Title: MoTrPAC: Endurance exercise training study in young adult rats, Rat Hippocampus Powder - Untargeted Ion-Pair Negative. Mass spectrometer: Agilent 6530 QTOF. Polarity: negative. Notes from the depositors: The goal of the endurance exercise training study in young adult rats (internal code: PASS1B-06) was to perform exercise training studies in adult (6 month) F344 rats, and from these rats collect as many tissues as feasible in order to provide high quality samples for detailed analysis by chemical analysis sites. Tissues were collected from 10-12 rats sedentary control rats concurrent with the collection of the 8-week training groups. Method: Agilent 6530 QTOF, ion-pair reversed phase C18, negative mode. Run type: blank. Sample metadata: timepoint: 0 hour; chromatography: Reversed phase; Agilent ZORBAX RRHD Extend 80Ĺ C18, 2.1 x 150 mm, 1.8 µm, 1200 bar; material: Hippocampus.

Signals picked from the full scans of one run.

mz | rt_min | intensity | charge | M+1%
553.047 | 12.94 | 7.1e2 | - | -
626.032 | 12.94 | 6.4e2 | - | -
843.049 | 12.96 | 1.0e3 | - | -
609.028 | 12.96 | 8.7e2 | - | -
505.007 | 12.96 | 6.7e2 | - | -
541.026 | 12.96 | 5.9e2 | - | -
517.031 | 12.96 | 5.6e2 | - | -
687.039 | 12.98 | 1.1e3 | - | -
599.012 | 12.98 | 9.8e2 | - | -
777.049 | 12.98 | 9.1e2 | - | -
839.051 | 12.98 | 8.6e2 | - | -
869.060 | 12.98 | 8.3e2 | - | -
938.142 | 12.98 | 8.2e2 | - | -
596.004 | 12.98 | 7.2e2 | - | -
390.002 | 12.98 | 7.0e2 | - | -
849.040 | 12.98 | 7.0e2 | - | -
755.052 | 12.99 | 1.4e3 | - | -
635.031 | 12.99 | 1.2e3 | - | -
571.032 | 12.99 | 9.6e2 | - | -
1023.115 | 12.99 | 8.0e2 | - | -
563.024 | 12.99 | 7.5e2 | - | -
582.043 | 12.99 | 7.3e2 | - | -
428.276 | 13.01 | 1.7e3 | - | -
671.044 | 13.01 | 1.2e3 | - | -
607.035 | 13.01 | 1.0e3 | - | -
569.018 | 13.01 | 1.0e3 | - | -
947.026 | 13.01 | 1.0e3 | - | -
847.045 | 13.01 | 9.1e2 | - | -
770.035 | 13.01 | 8.3e2 | - | -
668.030 | 13.01 | 5.7e2 | - | -
701.029 | 13.03 | 1.5e3 | 1 | 46
783.061 | 13.03 | 1.1e3 | - | -
619.027 | 13.03 | 1.1e3 | - | -
867.037 | 13.03 | 9.0e2 | - | -
899.047 | 13.03 | 8.5e2 | - | -
820.770 | 13.03 | 7.9e2 | - | -
826.019 | 13.03 | 7.8e2 | - | -
723.038 | 13.04 | 1.8e3 | - | -
645.027 | 13.04 | 1.3e3 | - | -
387.024 | 13.04 | 1.1e3 | - | -
875.025 | 13.04 | 9.8e2 | - | -
881.057 | 13.04 | 7.4e2 | - | -
835.029 | 13.06 | 1.1e3 | - | -
631.024 | 13.06 | 1.0e3 | - | -
821.034 | 13.06 | 9.4e2 | - | -
873.020 | 13.06 | 8.8e2 | - | -
820.049 | 13.06 | 7.7e2 | - | -
533.042 | 13.06 | 6.8e2 | - | -
941.022 | 13.06 | 6.3e2 | - | -
907.034 | 13.06 | 6.2e2 | - | -
709.031 | 13.08 | 1.7e3 | - | -
729.039 | 13.08 | 1.4e3 | - | -
679.042 | 13.08 | 1.3e3 | - | -
697.039 | 13.08 | 1.3e3 | - | -
801.040 | 13.08 | 1.3e3 | - | -
847.033 | 13.08 | 1.0e3 | - | -
636.014 | 13.08 | 1.0e3 | - | -
756.041 | 13.08 | 8.1e2 | - | -
909.037 | 13.08 | 7.1e2 | - | -
377.189 | 13.08 | 6.5e2 | - | -
927.030 | 13.08 | 5.7e2 | - | -
741.034 | 13.09 | 1.6e3 | - | -
691.049 | 13.09 | 1.3e3 | - | -
143.991 | 13.09 | 1.1e3 | - | -
797.050 | 13.09 | 1.0e3 | - | -
589.985 | 13.09 | 6.7e2 | - | -
688.022 | 13.09 | 6.6e2 | - | -
681.033 | 13.11 | 1.5e3 | - | -
747.038 | 13.11 | 1.5e3 | - | -
841.048 | 13.11 | 1.3e3 | - | -
657.043 | 13.11 | 1.2e3 | - | -
611.031 | 13.11 | 1.1e3 | - | -
915.034 | 13.11 | 8.0e2 | - | -
712.029 | 13.11 | 7.3e2 | - | -
892.039 | 13.11 | 5.5e2 | - | -
703.043 | 13.13 | 1.7e3 | - | -
675.034 | 13.13 | 1.5e3 | 1 | 69
593.031 | 13.13 | 1.2e3 | - | -
554.006 | 13.13 | 1.1e3 | - | -
849.043 | 13.13 | 1.1e3 | - | -
845.038 | 13.13 | 9.8e2 | - | -
563.033 | 13.13 | 9.4e2 | - | -
825.041 | 13.13 | 9.3e2 | 1 | 66
871.062 | 13.13 | 8.3e2 | - | -
911.038 | 13.13 | 7.6e2 | - | -
753.044 | 13.14 | 1.5e3 | - | -
705.039 | 13.14 | 1.4e3 | - | -
699.036 | 13.14 | 1.3e3 | - | -
635.043 | 13.14 | 1.3e3 | - | -
873.042 | 13.14 | 9.9e2 | - | -
889.042 | 13.14 | 9.9e2 | - | -
726.044 | 13.14 | 8.7e2 | - | -
842.023 | 13.14 | 7.0e2 | - | -
1017.039 | 13.14 | 5.5e2 | - | -
913.061 | 13.16 | 1.2e3 | - | -
457.181 | 13.16 | 1.1e3 | - | -
905.048 | 13.16 | 1.1e3 | - | -
597.037 | 13.16 | 1.0e3 | - | -
505.011 | 13.16 | 9.8e2 | - | -
684.039 | 13.16 | 9.3e2 | - | -
591.033 | 13.16 | 9.1e2 | - | -
686.051 | 13.16 | 7.4e2 | - | -
999.053 | 13.16 | 5.7e2 | - | -
671.045 | 13.18 | 1.7e3 | - | -
637.041 | 13.18 | 1.4e3 | 1 | 63
678.015 | 13.18 | 1.1e3 | - | -
839.036 | 13.18 | 9.9e2 | - | -
463.132 | 13.18 | 9.5e2 | - | -
947.058 | 13.18 | 8.5e2 | - | -
945.037 | 13.18 | 7.3e2 | - | -
630.017 | 13.18 | 6.6e2 | - | -
375.179 | 13.19 | 1.7e3 | - | -
711.036 | 13.19 | 1.3e3 | - | -
628.024 | 13.19 | 1.0e3 | - | -
596.010 | 13.19 | 9.4e2 | - | -
975.056 | 13.19 | 9.2e2 | - | -
754.033 | 13.19 | 8.5e2 | - | -
730.039 | 13.19 | 7.9e2 | - | -
834.039 | 13.19 | 7.0e2 | - | -
812.013 | 13.19 | 6.4e2 | - | -
673.043 | 13.21 | 1.6e3 | - | -
805.035 | 13.21 | 1.6e3 | - | -
661.042 | 13.21 | 1.5e3 | - | -
861.053 | 13.21 | 1.2e3 | - | -
869.055 | 13.21 | 1.2e3 | - | -
555.013 | 13.21 | 1.2e3 | - | -
567.031 | 13.21 | 1.0e3 | - | -
692.051 | 13.21 | 9.6e2 | - | -
646.043 | 13.21 | 9.4e2 | - | -
744.054 | 13.21 | 8.9e2 | - | -
780.040 | 13.21 | 8.1e2 | - | -
666.028 | 13.21 | 6.4e2 | - | -
727.041 | 13.23 | 1.8e3 | - | -
867.044 | 13.23 | 1.6e3 | - | -
865.040 | 13.23 | 1.5e3 | - | -
705.045 | 13.23 | 1.5e3 | - | -
545.026 | 13.23 | 9.3e2 | - | -
654.052 | 13.23 | 8.4e2 | - | -
969.032 | 13.23 | 7.1e2 | - | -
774.052 | 13.23 | 7.0e2 | - | -
995.059 | 13.23 | 5.8e2 | - | -
815.055 | 13.24 | 1.8e3 | - | -
791.038 | 13.24 | 1.6e3 | - | -
753.043 | 13.24 | 1.6e3 | - | -
735.043 | 13.24 | 1.5e3 | - | -
615.038 | 13.24 | 1.5e3 | - | -
579.022 | 13.24 | 1.3e3 | - | -
595.023 | 13.24 | 1.1e3 | - | -
605.033 | 13.24 | 1.1e3 | - | -
402.299 | 13.24 | 9.9e2 | - | -
559.044 | 13.24 | 9.2e2 | - | -
474.981 | 13.24 | 8.5e2 | - | -
553.023 | 13.24 | 8.4e2 | - | -
644.046 | 13.24 | 7.9e2 | - | -
622.033 | 13.24 | 7.1e2 | - | -
890.050 | 13.24 | 6.2e2 | - | -
778.086 | 13.24 | 5.6e2 | - | -
733.046 | 13.26 | 1.7e3 | - | -
587.016 | 13.26 | 1.7e3 | - | -
569.027 | 13.26 | 1.6e3 | - | -
713.046 | 13.26 | 1.5e3 | - | -
597.028 | 13.26 | 1.4e3 | 1 | 42
565.042 | 13.26 | 1.3e3 | - | -
825.054 | 13.26 | 1.3e3 | - | -
662.034 | 13.26 | 1.1e3 | - | -
678.030 | 13.26 | 1.1e3 | - | -
585.028 | 13.26 | 1.0e3 | - | -
710.047 | 13.26 | 9.7e2 | - | -
1041.043 | 13.26 | 7.8e2 | - | -
818.042 | 13.26 | 7.3e2 | - | -
839.049 | 13.28 | 1.5e3 | - | -
653.040 | 13.28 | 1.4e3 | - | -
703.055 | 13.28 | 1.4e3 | - | -
583.032 | 13.28 | 1.4e3 | - | -
581.030 | 13.28 | 1.3e3 | - | -
635.030 | 13.28 | 1.3e3 | - | -
925.042 | 13.28 | 1.2e3 | - | -
923.052 | 13.28 | 1.2e3 | - | -
949.051 | 13.28 | 1.0e3 | - | -
987.075 | 13.28 | 9.6e2 | - | -
674.051 | 13.28 | 9.2e2 | - | -
959.062 | 13.28 | 9.0e2 | - | -
608.032 | 13.28 | 8.3e2 | - | -
766.059 | 13.28 | 7.9e2 | - | -
893.057 | 13.29 | 1.8e3 | - | -
747.044 | 13.29 | 1.6e3 | - | -
601.026 | 13.29 | 1.5e3 | - | -
669.041 | 13.29 | 1.5e3 | - | -
859.043 | 13.29 | 1.3e3 | - | -
909.049 | 13.29 | 1.3e3 | - | -
589.029 | 13.29 | 1.1e3 | - | -
798.034 | 13.29 | 1.1e3 | - | -
561.021 | 13.29 | 8.2e2 | - | -
912.053 | 13.29 | 7.4e2 | - | -
523.035 | 13.29 | 6.5e2 | - | -
1005.048 | 13.29 | 6.1e2 | - | -
100.934 | 13.31 | 1.5e3 | - | -
800.054 | 13.31 | 1.3e3 | - | -
712.045 | 13.31 | 1.1e3 | - | -
776.043 | 13.31 | 9.0e2 | - | -
939.050 | 13.31 | 9.0e2 | - | -
969.073 | 13.31 | 8.2e2 | - | -
519.021 | 13.31 | 8.1e2 | - | -
547.031 | 13.31 | 7.1e2 | - | -
878.039 | 13.31 | 7.0e2 | - | -
721.043 | 13.33 | 1.8e3 | - | -
689.043 | 13.33 | 1.7e3 | 1 | 62
641.036 | 13.33 | 1.5e3 | - | -
899.046 | 13.33 | 1.5e3 | - | -
885.062 | 13.33 | 1.4e3 | - | -
554.008 | 13.33 | 1.3e3 | - | -
670.044 | 13.33 | 1.2e3 | - | -
722.035 | 13.33 | 1.0e3 | - | -
941.058 | 13.33 | 1.0e3 | - | -
389.308 | 13.33 | 9.7e2 | - | -
614.022 | 13.33 | 9.3e2 | - | -
629.037 | 13.34 | 1.8e3 | - | -
611.025 | 13.34 | 1.5e3 | - | -
863.046 | 13.34 | 1.5e3 | - | -
897.052 | 13.34 | 1.3e3 | - | -
901.045 | 13.34 | 1.3e3 | - | -
625.026 | 13.34 | 1.2e3 | - | -
549.021 | 13.34 | 1.2e3 | - | -
754.051 | 13.34 | 1.1e3 | - | -
640.043 | 13.34 | 1.1e3 | - | -
774.055 | 13.34 | 1.1e3 | - | -
794.052 | 13.34 | 9.8e2 | - | -
802.044 | 13.34 | 9.1e2 | - | -
700.045 | 13.34 | 8.8e2 | - | -
131.945 | 13.34 | 7.1e2 | - | -
663.032 | 13.36 | 1.8e3 | - | -
757.036 | 13.36 | 1.7e3 | - | -
671.032 | 13.36 | 1.6e3 | - | -
591.027 | 13.36 | 1.2e3 | - | -
826.018 | 13.36 | 1.2e3 | - | -
692.039 | 13.36 | 1.1e3 | - | -
1040.038 | 13.36 | 1.1e3 | - | -
736.039 | 13.36 | 1.1e3 | - | -
750.060 | 13.36 | 1.1e3 | - | -
1051.044 | 13.36 | 7.2e2 | - | -
1019.046 | 13.36 | 6.1e2 | - | -
659.032 | 13.38 | 1.7e3 | - | -
651.041 | 13.38 | 1.5e3 | - | -
873.037 | 13.38 | 1.3e3 | - | -
756.052 | 13.38 | 1.2e3 | - | -
716.035 | 13.38 | 1.1e3 | - | -
642.051 | 13.38 | 1.0e3 | - | -
956.061 | 13.38 | 8.6e2 | - | -
838.044 | 13.38 | 8.5e2 | - | -
866.053 | 13.38 | 7.9e2 | - | -
1039.030 | 13.38 | 7.6e2 | - | -
390.001 | 13.38 | 7.3e2 | - | -
932.070 | 13.38 | 6.7e2 | - | -
918.059 | 13.38 | 5.9e2 | - | -
821.046 | 13.39 | 1.7e3 | - | -
781.040 | 13.39 | 1.6e3 | - | -
919.048 | 13.39 | 1.5e3 | - | -
877.053 | 13.39 | 1.5e3 | - | -
746.057 | 13.39 | 1.3e3 | - | -
913.039 | 13.39 | 1.3e3 | - | -
589.039 | 13.39 | 1.3e3 | - | -
595.032 | 13.39 | 1.2e3 | - | -
871.042 | 13.39 | 1.2e3 | - | -
738.045 | 13.39 | 1.1e3 | - | -
967.054 | 13.39 | 9.9e2 | - | -
387.026 | 13.39 | 8.3e2 | - | -
804.056 | 13.39 | 7.7e2 | - | -
471.261 | 13.39 | 7.3e2 | - | -
811.044 | 13.41 | 1.7e3 | - | -
613.030 | 13.41 | 1.5e3 | - | -
581.026 | 13.41 | 1.3e3 | - | -
628.042 | 13.41 | 1.3e3 | - | -
605.031 | 13.41 | 1.1e3 | - | -
559.030 | 13.41 | 8.6e2 | - | -
657.041 | 13.43 | 1.5e3 | - | -
708.039 | 13.43 | 1.4e3 | - | -
585.021 | 13.43 | 1.3e3 | - | -
726.054 | 13.43 | 1.2e3 | - | -
575.039 | 13.43 | 9.1e2 | - | -
985.083 | 13.43 | 7.8e2 | - | -
602.024 | 13.43 | 6.8e2 | - | -
718.029 | 13.44 | 1.5e3 | - | -
720.043 | 13.44 | 1.4e3 | - | -
915.051 | 13.44 | 1.3e3 | - | -
758.042 | 13.44 | 1.3e3 | - | -
961.058 | 13.44 | 1.2e3 | - | -
688.051 | 13.44 | 1.2e3 | - | -
660.044 | 13.44 | 1.1e3 | - | -
754.037 | 13.44 | 1.1e3 | - | -
585.329 | 13.44 | 9.9e2 | - | -
891.047 | 13.46 | 1.6e3 | - | -
905.055 | 13.46 | 1.5e3 | 1 | 53
929.063 | 13.46 | 1.5e3 | - | -
692.054 | 13.46 | 1.2e3 | - | -
888.057 | 13.46 | 1.2e3 | - | -
569.030 | 13.46 | 1.1e3 | - | -
846.038 | 13.46 | 1.1e3 | - | -
890.049 | 13.46 | 1.1e3 | - | -
541.014 | 13.46 | 1.1e3 | - | -
931.059 | 13.46 | 1.1e3 | - | -
939.057 | 13.46 | 9.8e2 | - | -
662.046 | 13.46 | 9.7e2 | - | -
874.066 | 13.46 | 9.6e2 | - | -
670.025 | 13.46 | 9.5e2 | - | -
816.060 | 13.46 | 9.4e2 | - | -
603.027 | 13.46 | 8.9e2 | - | -
1033.083 | 13.46 | 6.9e2 | - | -
904.055 | 13.46 | 6.8e2 | - | -
1027.064 | 13.46 | 5.9e2 | - | -
691.036 | 13.48 | 1.7e3 | - | -
617.021 | 13.48 | 1.7e3 | - | -
925.055 | 13.48 | 1.3e3 | - | -
458.241 | 13.48 | 1.3e3 | - | -
826.037 | 13.48 | 1.3e3 | - | -
937.066 | 13.48 | 1.1e3 | - | -
632.033 | 13.48 | 9.3e2 | - | -
664.046 | 13.48 | 8.5e2 | - | -
971.053 | 13.48 | 7.1e2 | - | -
914.084 | 13.48 | 6.4e2 | - | -
511.020 | 13.49 | 1.6e3 | - | -
856.061 | 13.49 | 1.3e3 | - | -
674.056 | 13.49 | 1.3e3 | - | -
989.069 | 13.49 | 1.2e3 | - | -
644.035 | 13.49 | 1.2e3 | - | -
706.032 | 13.49 | 1.0e3 | - | -
610.038 | 13.49 | 7.6e2 | - | -
993.051 | 13.49 | 6.8e2 | - | -
911.055 | 13.51 | 1.7e3 | - | -
728.039 | 13.51 | 1.6e3 | - | -
673.035 | 13.51 | 1.5e3 | - | -
742.049 | 13.51 | 1.3e3 | - | -
782.054 | 13.51 | 1.3e3 | - | -
625.037 | 13.51 | 1.3e3 | - | -
822.038 | 13.51 | 1.3e3 | - | -
947.066 | 13.51 | 1.2e3 | - | -
656.040 | 13.51 | 1.1e3 | - | -
941.072 | 13.51 | 1.1e3 | - | -
668.025 | 13.51 | 1.1e3 | - | -
985.032 | 13.51 | 1.0e3 | - | -
623.063 | 13.51 | 1.0e3 | - | -
688.039 | 13.51 | 1.0e3 | - | -
513.995 | 13.51 | 9.2e2 | - | -
653.039 | 13.53 | 1.7e3 | - | -
854.051 | 13.53 | 1.7e3 | - | -
927.065 | 13.53 | 1.5e3 | - | -
595.022 | 13.53 | 1.4e3 | - | -
615.031 | 13.53 | 1.4e3 | - | -
659.040 | 13.53 | 1.3e3 | - | -
642.041 | 13.53 | 1.1e3 | - | -
391.287 | 13.53 | 8.9e2 | - | -
858.048 | 13.54 | 1.5e3 | - | -
714.039 | 13.54 | 1.5e3 | - | -
870.067 | 13.54 | 1.4e3 | - | -
792.048 | 13.54 | 1.3e3 | - | -
768.040 | 13.54 | 1.1e3 | - | -
963.071 | 13.54 | 1.0e3 | - | -
900.068 | 13.54 | 9.8e2 | - | -
973.070 | 13.54 | 7.8e2 | - | -
891.060 | 13.56 | 1.6e3 | 1 | 76
814.056 | 13.56 | 1.6e3 | - | -
750.047 | 13.56 | 1.6e3 | - | -
895.056 | 13.56 | 1.4e3 | - | -
954.051 | 13.56 | 1.4e3 | 1 | 77
917.057 | 13.56 | 1.3e3 | 1 | 89
676.041 | 13.56 | 1.3e3 | - | -
836.054 | 13.56 | 1.2e3 | - | -
937.051 | 13.56 | 1.1e3 | - | -
569.020 | 13.56 | 1.0e3 | - | -
650.018 | 13.56 | 9.4e2 | - | -
922.053 | 13.56 | 9.1e2 | - | -
977.065 | 13.56 | 8.4e2 | - | -
632.020 | 13.56 | 7.5e2 | - | -
225.927 | 13.56 | 5.5e2 | - | -
661.031 | 13.58 | 1.7e3 | - | -
730.038 | 13.58 | 1.7e3 | - | -
784.043 | 13.58 | 1.5e3 | - | -
722.047 | 13.58 | 1.4e3 | - | -
907.063 | 13.58 | 1.4e3 | 1 | 77
943.064 | 13.58 | 1.2e3 | 1 | 65
897.047 | 13.59 | 1.7e3 | - | -
740.049 | 13.59 | 1.7e3 | - | -
766.055 | 13.59 | 1.4e3 | - | -
877.067 | 13.59 | 1.4e3 | 1 | 87
796.063 | 13.59 | 1.4e3 | - | -
577.024 | 13.59 | 1.3e3 | - | -
913.062 | 13.59 | 1.3e3 | - | -
915.072 | 13.59 | 1.2e3 | - | -
858.068 | 13.59 | 1.2e3 | - | -
896.041 | 13.59 | 1.1e3 | - | -
654.044 | 13.59 | 1.1e3 | - | -
589.025 | 13.59 | 1.1e3 | - | -
666.028 | 13.59 | 9.7e2 | - | -
926.058 | 13.59 | 9.0e2 | - | -
780.053 | 13.61 | 1.7e3 | - | -
728.051 | 13.61 | 1.6e3 | - | -
663.023 | 13.61 | 1.5e3 | - | -
710.050 | 13.61 | 1.4e3 | - | -
678.039 | 13.61 | 1.4e3 | - | -
599.021 | 13.61 | 1.4e3 | - | -
694.046 | 13.61 | 1.4e3 | - | -
